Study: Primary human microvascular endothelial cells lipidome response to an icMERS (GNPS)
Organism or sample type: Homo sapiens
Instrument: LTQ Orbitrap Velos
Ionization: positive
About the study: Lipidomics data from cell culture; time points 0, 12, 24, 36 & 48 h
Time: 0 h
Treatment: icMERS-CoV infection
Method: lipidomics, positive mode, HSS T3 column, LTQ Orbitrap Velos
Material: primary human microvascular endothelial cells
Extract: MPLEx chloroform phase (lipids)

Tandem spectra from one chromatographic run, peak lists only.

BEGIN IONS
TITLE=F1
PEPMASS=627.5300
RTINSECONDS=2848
341.3213 100
339.3032 17
340.4020 13
269.2090 7
314.3872 5
203.1699 3
343.2003 3
609.6068 2
395.2886 2
571.3828 2
271.2043 2
345.2890 1
171.1274 1
END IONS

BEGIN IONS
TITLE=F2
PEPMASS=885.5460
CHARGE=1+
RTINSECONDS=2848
625.5164 100
283.0183 89
339.2888 35
343.2621 20
184.0732 18
603.5317 17
269.2247 15
287.2364 14
569.4955 9
267.6997 6
556.8899 5
147.1175 5
772.0884 5
537.5305 5
390.7408 5
119.9024 4
519.2288 4
170.1912 4
189.9760 4
449.2832 4
188.8257 4
558.5375 4
393.4307 4
98.9642 4
END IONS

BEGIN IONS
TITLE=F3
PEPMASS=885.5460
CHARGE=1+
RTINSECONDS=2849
625.5760 100
867.6732 4
339.3013 4
343.2444 3
283.0621 3
626.1808 3
269.3150 2
581.4389 2
754.7327 2
603.4991 1
309.3514 1
700.6585 1
868.8949 1
END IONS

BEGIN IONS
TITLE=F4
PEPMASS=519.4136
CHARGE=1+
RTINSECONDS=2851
501.5073 100
463.3021 26
483.4906 8
474.5208 6
502.4184 6
193.2465 5
462.6617 4
137.1315 4
461.4169 4
473.5082 3
363.3946 3
477.3340 3
191.2150 3
123.1355 3
265.2882 3
179.1973 2
445.8899 2
207.1376 2
491.5112 2
459.4367 2
341.3730 2
251.1221 2
435.4923 2
419.4354 2
335.3721 2
389.4338 2
309.3409 2
379.3569 1
END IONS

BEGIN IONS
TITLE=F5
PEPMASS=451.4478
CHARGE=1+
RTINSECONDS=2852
433.4644 100
451.4492 21
151.1195 18
415.4258 15
123.0957 14
193.1893 13
109.1269 10
125.0890 10
434.4705 8
137.1696 8
165.1400 8
111.1174 7
99.0781 6
179.2184 6
139.1349 6
391.4361 5
207.2629 5
309.3138 4
291.3507 4
140.1295 4
153.1888 4
407.4842 4
395.2892 4
349.3847 4
97.0351 4
249.2275 4
233.2941 4
377.3622 3
END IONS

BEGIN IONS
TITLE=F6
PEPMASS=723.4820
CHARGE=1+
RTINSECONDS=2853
184.0729 100
540.4736 42
185.0764 18
664.4659 17
186.0766 6
146.9808 5
124.9996 2
610.8072 2
133.0843 2
586.4526 2
359.2550 2
704.4637 1
95.0847 1
366.2947 1
472.1432 1
482.6753 1
90.0589 1
274.1096 1
363.1035 1
END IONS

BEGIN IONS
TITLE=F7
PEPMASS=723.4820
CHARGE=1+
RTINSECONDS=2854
664.4796 100
184.0504 25
705.6869 24
706.5173 19
665.5165 11
538.5134 9
365.1650 9
364.3065 8
185.0255 6
362.2399 6
663.5786 6
704.9905 5
667.4891 5
647.5040 4
714.8751 4
540.5358 4
649.6181 3
688.6691 3
363.2695 3
360.3045 3
687.1470 3
582.6630 2
689.8010 2
309.3726 2
666.5209 2
677.6465 2
359.2366 2
467.4458 2
END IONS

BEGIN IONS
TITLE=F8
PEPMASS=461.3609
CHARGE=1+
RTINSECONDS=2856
141.0935 100
289.1151 87
303.1144 77
307.1852 72
321.1767 60
155.1622 54
99.0966 54
85.1193 48
83.0861 14
443.4361 10
149.0059 10
209.0929 8
191.1270 7
167.0850 6
121.0001 4
97.1221 3
154.1183 2
405.3369 2
301.3293 2
287.8922 2
442.4187 1
349.4213 1
444.4198 1
286.9605 1
END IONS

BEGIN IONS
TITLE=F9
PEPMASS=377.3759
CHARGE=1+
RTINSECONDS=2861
377.3807 100
123.1165 49
109.1008 41
167.1427 25
97.1007 23
125.0958 23
95.0850 22
149.1321 22
137.1321 21
121.1009 21
191.1791 21
111.1165 19
97.0643 15
359.3669 11
177.1634 11
151.1478 10
107.0850 10
163.1478 9
135.1166 9
125.1322 9
139.1117 7
293.1866 6
111.0802 6
181.1585 5
302.1875 5
165.1633 5
153.1268 5
294.1890 4
END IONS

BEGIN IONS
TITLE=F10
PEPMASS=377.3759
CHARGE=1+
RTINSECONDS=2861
359.3600 100
167.1101 42
191.1787 29
109.1009 13
149.0993 12
233.1731 11
319.3381 10
125.1231 10
137.0840 10
177.2181 10
97.0929 9
95.0910 8
121.0863 7
151.1453 6
85.1104 6
165.1686 5
153.1798 5
179.2256 5
333.3563 5
303.2355 4
321.2716 4
275.2363 4
135.1712 4
139.1559 3
193.2039 3
207.2403 3
181.2170 3
293.2975 3
END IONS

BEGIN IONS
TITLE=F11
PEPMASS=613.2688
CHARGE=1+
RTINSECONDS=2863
596.2348 100
239.2293 35
339.9653 20
595.3340 12
596.8410 2
594.2228 2
END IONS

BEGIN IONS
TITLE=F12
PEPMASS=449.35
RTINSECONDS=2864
291.1501 100
290.1789 96
141.1130 84
142.1524 68
431.4366 65
289.2049 41
85.1067 32
99.1023 28
309.1959 26
308.2007 20
143.1385 17
391.3532 15
86.1148 15
149.0712 8
307.2066 7
151.1554 7
413.4991 6
150.0284 6
109.1376 4
165.1355 4
407.4337 3
113.1504 3
351.3466 3
389.4564 3
430.3272 3
305.3694 3
193.2197 3
432.3028 2
END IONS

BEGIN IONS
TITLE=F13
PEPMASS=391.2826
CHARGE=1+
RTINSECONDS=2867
149.0305 100
279.1443 95
113.1001 37
373.2791 18
261.0206 18
167.0573 17
71.1021 10
205.2183 3
333.3006 2
109.1422 2
191.2129 2
307.3484 2
289.2513 2
233.2007 2
335.3317 2
355.4253 2
125.1619 1
247.2937 1
163.1543 1
137.1279 1
279.8454 1
177.2241 1
293.1807 1
249.3120 1
181.2197 1
135.1153 1
END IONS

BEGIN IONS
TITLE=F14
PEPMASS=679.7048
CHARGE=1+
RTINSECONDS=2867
184.0730 100
340.3564 49
185.0765 17
186.0771 3
124.9993 2
423.3214 2
END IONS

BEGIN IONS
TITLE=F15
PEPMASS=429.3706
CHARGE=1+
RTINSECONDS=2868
165.0907 100
429.3717 71
163.1115 18
205.1219 14
352.3932 13
191.1063 11
219.1376 11
201.1272 9
177.0907 9
149.0957 7
233.1534 6
356.3879 6
401.3410 6
175.1115 6
411.3608 4
289.2152 4
317.2473 4
247.1693 4
303.2316 4
261.1845 3
95.0850 3
275.1995 3
373.3098 3
353.3964 3
215.1426 3
109.1007 2
359.2935 2
345.2780 2
END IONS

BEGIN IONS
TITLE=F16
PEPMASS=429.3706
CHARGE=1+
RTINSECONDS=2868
165.1138 100
411.4132 34
205.1317 20
401.4024 20
163.1418 17
219.1629 10
201.1628 8
175.2268 7
191.1448 6
373.3908 6
233.1979 5
359.3584 5
289.3415 5
303.2427 5
261.2507 4
149.1920 4
383.4225 3
341.0644 3
189.2425 3
137.1696 3
177.0966 3
247.1404 3
385.4316 3
345.4095 2
215.2202 2
371.3756 2
203.0517 2
393.4378 2
END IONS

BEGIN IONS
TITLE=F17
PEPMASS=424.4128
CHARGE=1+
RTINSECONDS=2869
407.3972 100
406.3931 87
369.1781 39
368.2530 21
396.4676 14
388.4482 10
365.3642 10
366.4195 7
284.3569 5
389.4629 4
367.2750 3
364.4172 3
391.7650 3
125.1311 3
313.3546 3
336.3058 3
139.1270 3
137.1341 3
338.3820 3
348.3758 3
397.3014 3
127.0661 3
310.3604 2
394.4470 2
409.4137 2
254.3181 2
298.3461 2
354.4383 2
END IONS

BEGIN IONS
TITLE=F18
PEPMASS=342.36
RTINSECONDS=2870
282.3501 100
END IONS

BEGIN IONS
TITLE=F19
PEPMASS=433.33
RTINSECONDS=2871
275.1137 100
289.1189 89
141.0957 68
127.0850 62
415.4456 53
85.1075 43
149.0299 29
293.1314 29
307.2321 24
99.0998 23
377.3150 12
375.2881 10
416.3507 6
167.0775 5
123.1082 5
323.1679 5
391.4512 4
181.1770 4
335.3611 4
137.1643 4
321.2188 4
414.3048 4
373.3483 4
125.1569 3
163.1960 3
165.1663 3
207.1788 3
265.2434 3
END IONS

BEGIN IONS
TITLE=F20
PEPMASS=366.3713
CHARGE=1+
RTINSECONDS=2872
366.3729 100
349.3458 34
331.3352 30
97.1007 16
111.1164 12
135.1166 11
95.0850 11
149.1321 11
109.1008 10
114.0910 9
128.1068 9
121.1008 7
142.1224 7
156.1379 7
163.1476 7
123.1164 7
100.0753 6
170.1537 5
177.1635 5
184.1691 5
198.1847 5
125.0957 5
139.1115 5
212.2005 5
125.1320 5
268.2632 4
240.2317 4
191.1790 4
END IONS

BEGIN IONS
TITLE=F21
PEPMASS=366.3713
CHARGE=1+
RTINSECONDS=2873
349.3419 100
331.3357 43
282.2894 7
268.2389 6
254.2772 6
240.2603 6
310.3271 5
296.3148 5
226.2089 5
198.2087 4
184.2011 3
111.1393 3
97.0713 2
170.1521 2
149.1272 2
109.1266 2
163.1930 2
142.1337 2
177.2310 2
324.3973 2
95.1003 2
125.1589 1
135.0974 1
205.2145 1
139.1548 1
128.1027 1
219.2348 1
83.0903 1
END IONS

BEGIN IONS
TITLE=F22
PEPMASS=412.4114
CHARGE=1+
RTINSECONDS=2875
377.3658 100
394.4377 83
395.3929 66
412.4128 37
167.0584 17
123.1347 10
359.4151 10
146.1210 8
342.4003 5
376.4180 5
301.0704 5
326.3166 4
125.1499 3
268.3332 3
354.3650 3
380.3531 2
191.1984 2
368.4107 2
356.4047 2
310.3303 2
111.1109 2
324.2916 2
328.4042 2
143.0128 1
298.3256 1
378.3864 1
153.1570 1
311.3812 1
END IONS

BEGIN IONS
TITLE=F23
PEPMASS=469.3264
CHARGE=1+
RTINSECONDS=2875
451.4868 100
217.1621 37
329.3209 34
216.1614 32
452.4801 29
413.4566 28
189.1238 10
END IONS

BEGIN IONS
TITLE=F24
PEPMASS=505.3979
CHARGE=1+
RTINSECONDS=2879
488.4720 100
486.9608 91
469.5598 86
497.0725 86
445.6680 76
459.5283 61
449.4142 39
375.4168 34
393.3269 25
327.4023 23
251.3089 23
421.4334 22
123.1550 22
323.2787 21
478.2573 19
264.1857 19
443.6869 19
161.0984 18
265.1536 18
223.2212 17
279.2442 17
144.9949 16
239.2536 16
249.1616 16
391.4177 13
305.3417 13
457.7117 12
353.4009 12
END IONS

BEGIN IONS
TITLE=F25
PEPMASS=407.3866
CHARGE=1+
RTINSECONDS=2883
113.0593 100
123.1166 87
109.1008 81
137.1322 69
151.1478 59
95.0850 46
155.1064 41
407.3873 39
137.0958 36
123.0802 33
127.0751 32
97.1007 30
151.1115 29
179.1429 28
111.1164 27
165.1633 27
389.3771 26
141.0909 25
169.1222 24
197.1534 23
165.1268 22
183.1375 21
179.1790 19
193.1947 18
193.1584 18
109.0643 16
221.1901 16
207.1736 13
END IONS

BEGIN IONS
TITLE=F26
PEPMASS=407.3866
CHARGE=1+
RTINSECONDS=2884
389.3698 100
323.2735 33
281.2625 29
267.2175 29
295.2243 25
309.2646 25
225.1584 25
253.2112 24
239.2098 23
361.3887 20
337.2747 20
211.1511 16
351.3453 16
197.1440 15
183.1320 12
169.1023 11
333.3613 11
151.1219 10
137.0697 9
207.1765 9
371.3485 9
193.1655 9
123.0845 8
221.2162 8
179.1360 8
235.2215 7
165.1392 7
249.2339 7
END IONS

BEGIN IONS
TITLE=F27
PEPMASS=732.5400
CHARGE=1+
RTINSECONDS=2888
184.0713 100
185.0542 28
715.5660 11
186.0615 9
255.2209 9
227.1478 7
714.5657 4
END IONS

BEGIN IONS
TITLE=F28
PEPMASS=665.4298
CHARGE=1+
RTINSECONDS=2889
647.4203 100
591.3568 87
535.2957 58
184.0729 55
553.2990 49
497.2379 35
665.4300 32
419.3987 25
149.0593 23
609.3619 23
207.1378 20
479.2303 15
552.2860 14
533.4623 14
495.2660 12
185.0763 12
497.2984 9
433.4150 9
439.2044 9
416.4091 9
647.5498 8
269.0236 7
496.2780 7
499.4546 7
565.4546 6
608.3768 6
561.0283 5
204.0499 5
END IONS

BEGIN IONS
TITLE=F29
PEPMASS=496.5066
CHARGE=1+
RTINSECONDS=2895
479.4021 100
478.4458 29
440.3025 14
436.5106 7
461.4399 5
228.2099 3
451.4724 3
439.3366 2
450.4923 2
441.2810 2
433.4035 2
283.2034 2
123.1184 2
443.4565 2
480.1403 2
137.0916 1
464.5179 1
308.3820 1
325.3531 1
468.5310 1
423.4113 1
165.1238 1
300.3040 1
449.3399 1
END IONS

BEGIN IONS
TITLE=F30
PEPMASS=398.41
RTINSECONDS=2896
380.4083 100
299.2342 34
381.4176 27
127.1194 18
109.1393 11
356.4041 10
310.3598 6
363.3979 5
369.8370 5
128.0869 5
272.3194 5
337.3825 3
145.1176 3
199.1142 3
110.0446 3
343.2211 3
339.4091 2
177.1357 2
327.1029 2
325.3639 2
153.1638 2
273.1530 2
235.2495 2
100.0845 2
213.1682 2
END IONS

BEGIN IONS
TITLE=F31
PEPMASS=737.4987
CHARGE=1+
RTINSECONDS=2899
227.2000 100
255.2313 98
256.2347 42
228.2034 40
184.0729 38
199.1692 5
283.2608 5
185.0767 5
309.2782 4
596.4744 3
284.2643 3
552.5182 2
281.2497 2
95.0858 2
358.8153 1
594.6199 1
476.2814 1
700.3632 1
275.1406 1
196.1215 1
649.9446 1
403.7010 1
387.0750 1
579.1581 1
194.7884 1
322.9740 1
301.8488 1
END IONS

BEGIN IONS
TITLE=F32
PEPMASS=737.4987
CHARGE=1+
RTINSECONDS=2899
255.2171 100
227.1467 89
256.1819 26
552.5858 23
596.4542 22
228.1544 22
184.0374 12
719.6458 9
283.3479 7
720.6873 4
199.1232 3
551.6252 3
309.3187 3
595.5778 3
718.7178 3
483.4276 3
284.1958 2
475.3257 2
482.4009 2
625.5912 2
661.5551 2
597.0582 2
185.0669 2
639.5090 2
299.3477 2
678.5201 1
728.9823 1
679.6231 1
END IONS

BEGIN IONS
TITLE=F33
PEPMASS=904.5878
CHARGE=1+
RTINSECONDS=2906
886.8312 100
887.8279 72
551.4894 32
719.8972 27
878.6835 26
227.1230 22
762.6509 19
846.6593 17
309.2728 17
627.5477 17
603.4977 16
633.6600 16
544.1893 15
676.7440 15
824.8268 14
874.6289 13
703.6416 13
397.9672 13
868.7050 13
685.6052 12
876.6344 12
870.7731 11
678.1852 11
185.2050 10
635.6170 10
620.4323 10
228.2061 10
575.4238 10
END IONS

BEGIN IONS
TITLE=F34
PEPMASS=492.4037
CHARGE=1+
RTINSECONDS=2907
447.3003 100
474.4591 12
437.1955 7
448.0591 3
475.3752 2
256.2657 2
289.2387 1
END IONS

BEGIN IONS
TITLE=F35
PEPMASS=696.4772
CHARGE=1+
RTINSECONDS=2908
679.4175 100
648.4760 33
640.4236 18
680.1440 3
584.4158 3
639.5374 3
622.4416 2
647.5386 1
END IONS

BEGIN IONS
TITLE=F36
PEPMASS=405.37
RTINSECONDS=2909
293.2714 100
387.3658 15
294.3016 8
289.1484 2
388.3671 2
251.2547 1
END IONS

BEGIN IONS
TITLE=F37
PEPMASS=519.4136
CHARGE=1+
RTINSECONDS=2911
463.2546 100
501.4974 97
483.5738 12
473.7137 9
474.6729 8
475.4982 7
419.1889 7
502.3943 6
151.1318 5
407.2968 5
363.3649 5
459.4991 5
477.5409 4
123.1393 3
435.4121 3
379.3586 3
393.3870 3
457.3392 3
417.5056 3
464.3672 3
403.3774 2
265.1927 2
487.5453 2
165.2070 2
279.1913 2
365.3477 2
249.2916 2
221.2537 2
END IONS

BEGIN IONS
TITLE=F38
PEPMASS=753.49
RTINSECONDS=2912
184.0729 100
146.9814 49
570.4556 47
694.4496 22
569.4528 20
548.4752 14
185.0767 12
693.4415 7
547.4728 7
309.2792 3
672.2967 3
722.6984 3
393.8086 2
95.0839 2
427.1025 2
301.9525 2
255.1644 2
136.1515 2
406.7443 2
END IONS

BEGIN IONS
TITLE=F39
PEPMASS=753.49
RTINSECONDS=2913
694.5457 100
693.5248 62
570.4772 15
735.5546 14
184.1240 12
612.5788 11
736.4839 11
569.4963 9
379.4596 5
695.6395 4
718.5069 3
309.2859 3
365.3634 3
393.4747 2
375.0505 2
361.4312 2
392.2128 2
185.1371 2
706.5969 2
647.4421 2
742.4548 2
721.8830 2
697.5357 2
566.6532 2
370.4246 1
547.7264 1
682.7619 1
648.1935 1
END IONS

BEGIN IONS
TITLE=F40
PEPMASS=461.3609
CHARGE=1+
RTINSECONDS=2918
289.0919 100
303.0892 84
141.1221 80
155.1274 63
99.0791 44
85.1059 35
307.1556 32
321.1535 23
148.9647 7
83.0604 6
443.4177 2
167.0656 2
END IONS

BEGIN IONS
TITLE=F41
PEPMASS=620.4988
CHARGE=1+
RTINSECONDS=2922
104.1066 100
620.5003 45
184.0731 26
124.9996 5
602.4894 1
END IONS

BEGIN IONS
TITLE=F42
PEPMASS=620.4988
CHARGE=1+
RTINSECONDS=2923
602.5959 100
564.3475 60
603.5756 29
565.3968 20
601.8781 19
575.6608 16
585.4072 13
184.0903 12
563.4900 11
574.5705 11
584.5645 10
561.6206 10
543.4018 8
547.3228 7
588.5643 7
442.2139 7
562.4749 7
557.6429 6
592.4321 6
532.6525 5
308.3240 5
504.6752 5
279.1852 4
611.5016 4
477.5351 4
419.4052 4
604.4985 4
508.3269 4
END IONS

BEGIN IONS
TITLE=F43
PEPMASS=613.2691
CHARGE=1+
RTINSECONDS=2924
596.1265 100
239.2081 32
340.0333 15
594.5930 2
593.8088 2
END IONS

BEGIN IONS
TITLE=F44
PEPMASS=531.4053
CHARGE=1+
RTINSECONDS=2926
345.2533 100
513.3936 63
273.1868 43
291.1901 29
111.0980 8
475.3616 6
167.1999 5
185.1870 5
125.1296 3
122.9823 2
363.2301 2
419.3960 1
514.2618 1
END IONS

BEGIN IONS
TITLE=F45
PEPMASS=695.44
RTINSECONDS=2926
184.0730 100
527.2542 62
583.3165 59
363.1710 56
185.0766 34
471.1913 30
221.1531 29
639.3781 28
186.0772 25
535.2950 18
419.2339 17
307.1082 15
591.3570 13
480.2417 8
479.2340 8
509.2444 8
347.1761 7
193.1579 7
459.2647 7
403.2023 7
647.4200 7
536.3005 6
499.2604 6
415.1288 5
555.3201 4
495.2669 4
237.1488 4
695.4458 4
END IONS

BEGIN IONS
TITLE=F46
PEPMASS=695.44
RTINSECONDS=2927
639.3596 100
647.4191 85
583.2756 12
677.4482 9
475.3237 9
419.2539 8
621.3391 6
565.3052 4
184.0454 3
363.1293 3
355.3969 2
591.4174 2
661.5596 2
650.3702 1
185.1046 1
509.2884 1
611.4694 1
END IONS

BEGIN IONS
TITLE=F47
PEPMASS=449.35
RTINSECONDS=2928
431.4136 100
290.1779 79
291.1501 75
141.1059 69
142.1251 58
289.1300 31
309.1714 23
99.0796 18
391.3974 18
308.2119 17
143.1411 13
86.0909 10
100.1222 10
123.0972 9
149.0407 9
151.1152 8
413.4135 8
307.2574 7
407.4548 6
150.0122 5
430.4897 5
137.1693 4
393.2597 4
165.1789 4
389.3454 4
375.3920 4
337.3415 3
181.2289 3
END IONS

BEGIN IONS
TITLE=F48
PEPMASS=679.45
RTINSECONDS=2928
567.3223 100
511.2597 66
623.3849 50
184.0730 24
495.2645 22
340.3565 17
551.3274 14
679.4465 8
439.2017 7
605.3724 5
661.4368 4
549.3131 4
185.0766 4
455.1977 3
607.3895 2
493.2510 2
340.0037 1
END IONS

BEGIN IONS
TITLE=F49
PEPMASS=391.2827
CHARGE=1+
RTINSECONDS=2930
149.0649 100
279.1637 99
113.0966 31
167.0167 19
261.2046 12
335.2326 7
233.2393 3
123.1343 2
195.2122 2
165.1773 2
265.2265 2
121.1514 1
163.1722 1
293.2174 1
139.1504 1
109.1361 1
277.7892 1
181.2240 1
137.1441 1
151.1215 1
END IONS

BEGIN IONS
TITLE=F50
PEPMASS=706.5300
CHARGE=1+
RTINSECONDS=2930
184.0730 100
185.0765 25
186.0771 11
124.9996 3
END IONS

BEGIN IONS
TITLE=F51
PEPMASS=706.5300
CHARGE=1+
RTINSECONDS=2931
184.0944 100
185.0590 26
186.0370 11
688.7485 4
339.9585 3
322.3372 2
349.3855 2
650.4200 1
689.6852 1
566.1887 1
385.3882 1
524.1661 1
594.3428 1
608.3641 1
END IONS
